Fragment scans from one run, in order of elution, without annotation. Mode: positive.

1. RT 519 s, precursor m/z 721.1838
225.040:7 237.078:20 238.079:6 299.063:7 300.068:5 355.071:9 372.102:5 373.102:7 431.086:8 721.183:100

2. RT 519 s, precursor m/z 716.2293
223.064:40 225.042:37 237.079:100 285.008:26 299.062:49 355.070:56 356.069:24 359.028:28 371.100:74 429.091:47

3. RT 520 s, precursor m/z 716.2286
223.064:31 225.043:37 237.079:100 285.010:31 299.061:43 355.070:53 359.028:23 371.101:69 429.088:45 445.120:24

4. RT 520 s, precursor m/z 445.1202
91.059:22 149.044:35 167.055:32 223.062:37 225.042:53 227.022:18 359.028:100 360.030:29 361.025:17 429.086:28

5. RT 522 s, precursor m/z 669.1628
223.063:26 225.043:44 239.095:22 299.062:50 355.069:100 356.070:37 359.028:43 371.101:32 429.089:70 430.089:32

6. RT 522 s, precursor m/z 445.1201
167.054:25 210.014:21 225.046:26 285.014:23 341.019:28 355.067:24 359.031:100 360.028:40 429.090:42 430.096:19

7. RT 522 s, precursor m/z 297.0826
207.026:42 225.043:48 248.986:64 265.022:100 266.026:60 267.000:81 278.972:47 281.053:69 283.030:58 284.033:39

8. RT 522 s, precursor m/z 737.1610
149.043:10 239.100:7 299.057:13 344.973:6 733.250:14 734.262:27 735.078:6 735.162:100 735.251:29 737.167:57

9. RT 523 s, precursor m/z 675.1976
223.065:11 225.040:11 285.011:7 355.071:12 357.065:14 358.082:8 373.094:6 673.184:20 673.226:16 675.193:100

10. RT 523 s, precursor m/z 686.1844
207.035:41 223.064:55 225.045:100 285.011:46 297.080:39 299.061:78 300.060:51 355.071:92 357.064:42 371.101:76

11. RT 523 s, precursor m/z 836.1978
149.042:51 167.051:41 225.043:100 281.052:45 299.065:50 355.066:63 359.029:43 371.102:43 418.995:42 563.075:47

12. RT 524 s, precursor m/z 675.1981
167.055:4 299.061:10 300.063:5 301.059:6 356.066:4 357.068:9 505.102:6 673.191:5 673.233:9 675.198:100

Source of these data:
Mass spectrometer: maXis
Run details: method: C18 reverse phase, positive ESI, maXis Impact HD; run type: blank
Dataset: HMP cultures full set
Tags: bacteria, cultures, gut
Accession: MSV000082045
